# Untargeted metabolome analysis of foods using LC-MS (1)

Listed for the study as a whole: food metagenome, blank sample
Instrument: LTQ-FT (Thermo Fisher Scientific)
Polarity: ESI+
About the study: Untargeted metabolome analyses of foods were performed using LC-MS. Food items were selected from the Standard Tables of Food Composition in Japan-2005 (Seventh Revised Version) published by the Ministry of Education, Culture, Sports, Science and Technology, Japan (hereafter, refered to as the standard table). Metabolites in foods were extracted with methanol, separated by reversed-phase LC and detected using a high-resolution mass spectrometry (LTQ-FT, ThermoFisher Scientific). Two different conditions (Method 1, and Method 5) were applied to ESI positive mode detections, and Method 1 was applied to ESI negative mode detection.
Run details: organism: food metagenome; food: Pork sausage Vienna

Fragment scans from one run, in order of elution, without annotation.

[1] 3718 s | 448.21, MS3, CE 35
S, >50%: 404.361, 406.400, 430.291
M, 15-50%: 283.426, 386.305, 388.250, 389.137, 412.299
W, <15%: 215.309, 255.171, 279.240, 313.304, 359.135, 376.239, 413.317, 431.449

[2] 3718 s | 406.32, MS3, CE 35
S, >50%: 271.100, 333.246, 347.180, 378.215, 388.186, 389.241, 391.284
M, 15-50%: 284.066, 332.521, 360.344, 361.410, 362.316, 390.257
W, <15%: 225.229, 239.136, 272.193, 283.356, 318.332, 345.239, 346.204, 363.330, 365.134

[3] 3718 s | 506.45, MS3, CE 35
S, >50%: 447.278
W, <15%: 311.397

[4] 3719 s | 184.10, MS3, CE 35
S, >50%: 86.018
M, 15-50%: 124.816
W, <15%: 59.832, 70.880, 103.854, 165.955

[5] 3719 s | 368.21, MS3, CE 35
S, >50%: 350.222
W, <15%: 322.300

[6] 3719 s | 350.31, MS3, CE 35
S, >50%: 304.347, 322.273
M, 15-50%: 275.156, 293.201, 332.233
W, <15%: 239.134, 255.426, 257.060, 286.302

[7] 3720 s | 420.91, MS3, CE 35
S, >50%: 403.106
W, <15%: 385.634

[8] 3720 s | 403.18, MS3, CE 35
S, >50%: 385.305
W, <15%: 353.314

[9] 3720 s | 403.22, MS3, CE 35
S, >50%: 385.313
W, <15%: 176.999, 191.033, 370.260

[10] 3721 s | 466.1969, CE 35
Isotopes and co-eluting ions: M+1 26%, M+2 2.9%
S, >50%: 406.240, 448.190
M, 15-50%: 285.182, 297.134, 331.215, 343.284, 430.284
W, <15%: 283.134, 301.220, 306.277, 313.160, 388.334, 393.334, 403.299, 404.275, 407.367, 421.158, 422.338, 449.243

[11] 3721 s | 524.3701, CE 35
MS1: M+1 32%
S, >50%: 506.457
W, <15%: 183.990

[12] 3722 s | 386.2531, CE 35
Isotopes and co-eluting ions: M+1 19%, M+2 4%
S, >50%: 368.185
W, <15%: 350.205

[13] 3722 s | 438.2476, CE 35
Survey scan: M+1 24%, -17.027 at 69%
S, >50%: 420.975
M, 15-50%: 403.252

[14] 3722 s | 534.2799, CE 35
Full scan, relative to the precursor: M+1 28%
S, >50%: 516.289
M, 15-50%: 449.102, 488.378
W, <15%: 301.043, 344.179, 372.214, 384.246, 397.879, 418.952, 420.378, 424.513, 448.473, 465.339, 466.474, 469.198, 489.229, 498.166, 505.597, 517.690, 518.421, 524.434, 525.426

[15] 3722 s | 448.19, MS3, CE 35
S, >50%: 404.339, 430.292
M, 15-50%: 283.250, 386.252, 387.801, 388.444, 406.335
W, <15%: 174.052, 295.119, 299.091, 313.344, 348.555, 371.256, 389.218, 405.550, 412.226, 420.056, 431.407

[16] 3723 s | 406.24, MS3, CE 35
S, >50%: 271.152, 333.308, 362.381, 378.188, 388.162, 391.308
M, 15-50%: 284.221, 319.068, 332.246, 346.355, 347.144, 360.241, 361.256, 363.197, 389.242, 390.268
W, <15%: 306.145, 318.220, 330.211, 334.426, 370.300, 377.255

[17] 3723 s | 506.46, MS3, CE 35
S, >50%: 447.390

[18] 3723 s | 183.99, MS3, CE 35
S, >50%: 85.938
M, 15-50%: 124.963
W, <15%: 59.875, 68.578, 104.013

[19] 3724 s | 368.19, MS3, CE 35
S, >50%: 350.255
W, <15%: 322.281

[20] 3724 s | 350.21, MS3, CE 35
S, >50%: 304.299, 322.199, 332.344
M, 15-50%: 275.253, 293.163
W, <15%: 239.326, 257.106, 286.154

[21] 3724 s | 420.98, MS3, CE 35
S, >50%: 403.202
W, <15%: 385.411, 405.143

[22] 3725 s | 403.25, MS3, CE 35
S, >50%: 385.312
W, <15%: 181.069, 353.128

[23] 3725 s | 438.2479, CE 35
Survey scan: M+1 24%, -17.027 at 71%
S, >50%: 420.974
M, 15-50%: 403.239

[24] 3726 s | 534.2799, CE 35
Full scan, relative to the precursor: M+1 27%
S, >50%: 516.215
M, 15-50%: 192.148, 252.945, 269.336, 365.180, 380.752, 474.317, 477.547, 480.433, 490.338, 499.070, 502.552
W, <15%: 349.805, 378.031, 428.116, 475.181, 518.520, 531.543

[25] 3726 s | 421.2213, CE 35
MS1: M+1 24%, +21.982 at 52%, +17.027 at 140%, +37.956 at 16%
S, >50%: 403.175
W, <15%: 385.301

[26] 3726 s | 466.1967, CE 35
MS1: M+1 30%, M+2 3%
S, >50%: 343.273, 406.263, 407.231, 448.326, 449.253
M, 15-50%: 285.164, 286.229, 297.234, 298.327, 344.163, 389.215, 404.230, 431.286
W, <15%: 306.138, 331.207, 332.204, 388.267, 403.207, 421.073, 423.303, 430.190, 450.389

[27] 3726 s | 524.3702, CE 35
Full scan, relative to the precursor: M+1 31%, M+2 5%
S, >50%: 506.459, 507.486
M, 15-50%: 184.073

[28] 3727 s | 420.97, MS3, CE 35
S, >50%: 403.160

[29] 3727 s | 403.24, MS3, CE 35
S, >50%: 385.315
W, <15%: 353.246

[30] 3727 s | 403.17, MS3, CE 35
S, >50%: 385.281

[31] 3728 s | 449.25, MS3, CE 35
S, >50%: 431.242
M, 15-50%: 387.271, 388.329, 389.232, 405.349, 407.291
W, <15%: 268.095, 281.331, 284.300, 376.317, 390.270, 404.743, 406.383, 412.685, 413.316, 421.388, 432.325

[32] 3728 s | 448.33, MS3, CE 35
S, >50%: 388.270, 430.306
M, 15-50%: 386.352, 387.338, 389.281, 404.191, 405.223, 406.370, 407.244, 412.310, 413.432, 431.265
W, <15%: 225.118, 279.193, 281.044, 283.236, 284.012, 326.324, 370.252, 376.439, 414.198, 421.137

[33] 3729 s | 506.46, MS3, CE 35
S, >50%: 447.338, 448.360
W, <15%: 311.257

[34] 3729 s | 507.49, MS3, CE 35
S, >50%: 448.361
W, <15%: 447.350, 489.210

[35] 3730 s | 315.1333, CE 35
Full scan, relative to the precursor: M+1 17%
S, >50%: 297.101
M, 15-50%: 287.179

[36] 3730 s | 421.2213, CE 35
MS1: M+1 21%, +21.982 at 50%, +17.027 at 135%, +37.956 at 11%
S, >50%: 403.273
W, <15%: 333.073, 385.297

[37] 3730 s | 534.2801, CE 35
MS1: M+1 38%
S, >50%: 329.191, 330.278, 515.999, 516.669
M, 15-50%: 192.123, 206.147, 312.310, 313.689, 397.251, 399.480, 421.154, 467.396, 473.801, 487.913, 498.018, 505.050, 525.230
W, <15%: 325.218, 395.261, 420.370, 431.290, 491.737

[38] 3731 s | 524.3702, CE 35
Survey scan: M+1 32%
S, >50%: 506.456, 507.497
M, 15-50%: 184.064

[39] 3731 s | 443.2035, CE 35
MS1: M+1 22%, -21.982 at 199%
S, >50%: 428.277
M, 15-50%: 383.243, 425.267
W, <15%: 301.243, 327.066, 369.288, 397.266, 424.230, 426.777, 429.508

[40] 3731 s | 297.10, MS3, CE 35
S, >50%: 269.116
M, 15-50%: 227.199, 255.068
W, <15%: 253.195, 279.118

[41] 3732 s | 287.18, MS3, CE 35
S, >50%: 227.171, 269.131
M, 15-50%: 251.181
W, <15%: 241.136, 242.203, 270.247

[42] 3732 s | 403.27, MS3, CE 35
S, >50%: 385.350
W, <15%: 370.691

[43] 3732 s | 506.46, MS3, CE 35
S, >50%: 447.291, 448.284

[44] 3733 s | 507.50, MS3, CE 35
S, >50%: 447.898, 448.561
W, <15%: 484.286

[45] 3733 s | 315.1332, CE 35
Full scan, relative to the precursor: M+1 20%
S, >50%: 297.167
M, 15-50%: 287.278

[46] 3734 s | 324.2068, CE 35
S, >50%: 268.154

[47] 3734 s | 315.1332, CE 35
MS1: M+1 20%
S, >50%: 298.134
M, 15-50%: 288.264, 297.186

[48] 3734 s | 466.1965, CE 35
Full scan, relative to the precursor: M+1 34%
S, >50%: 407.301, 449.253
M, 15-50%: 285.293, 286.296, 297.091, 298.122, 343.202, 344.340, 406.302, 431.473
W, <15%: 284.347, 306.226, 307.361, 331.044, 389.358, 403.178, 404.324, 405.393, 421.089, 423.425, 450.475, 459.162

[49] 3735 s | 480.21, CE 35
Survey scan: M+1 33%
S, >50%: 333.183
M, 15-50%: 249.140
W, <15%: 345.185, 359.219, 420.244, 461.376, 462.345

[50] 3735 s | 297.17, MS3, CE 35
S, >50%: 269.106
M, 15-50%: 227.096, 255.137
W, <15%: 253.283, 279.119

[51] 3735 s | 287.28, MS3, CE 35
S, >50%: 227.195, 269.178
M, 15-50%: 251.202
W, <15%: 226.464, 241.078, 242.147, 270.155

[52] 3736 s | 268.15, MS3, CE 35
S, >50%: 212.073
W, <15%: 252.135

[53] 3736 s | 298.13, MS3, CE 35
S, >50%: 270.124
M, 15-50%: 256.185
W, <15%: 227.366, 228.198, 254.214, 255.058, 269.088, 280.197

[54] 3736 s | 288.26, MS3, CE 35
S, >50%: 228.173, 270.206
M, 15-50%: 252.130
W, <15%: 171.911, 173.242, 187.255, 241.504, 242.152, 243.304

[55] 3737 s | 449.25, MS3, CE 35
S, >50%: 405.307, 413.419, 431.124
M, 15-50%: 226.336, 243.152, 261.071, 295.506, 312.088, 375.960, 387.357, 407.256, 439.997
W, <15%: 161.775, 284.525, 389.366, 390.290, 415.430, 417.110, 431.732, 432.690

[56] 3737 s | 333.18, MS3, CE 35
S, >50%: 315.180
M, 15-50%: 255.209, 273.231, 297.044

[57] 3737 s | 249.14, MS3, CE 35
S, >50%: 158.957, 198.689, 231.161
M, 15-50%: 73.367, 206.545

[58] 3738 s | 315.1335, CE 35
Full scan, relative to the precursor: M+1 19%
S, >50%: 297.123
M, 15-50%: 287.266

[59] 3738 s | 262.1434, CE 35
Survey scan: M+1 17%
S, >50%: 177.010

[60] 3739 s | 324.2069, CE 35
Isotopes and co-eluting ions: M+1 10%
S, >50%: 268.127
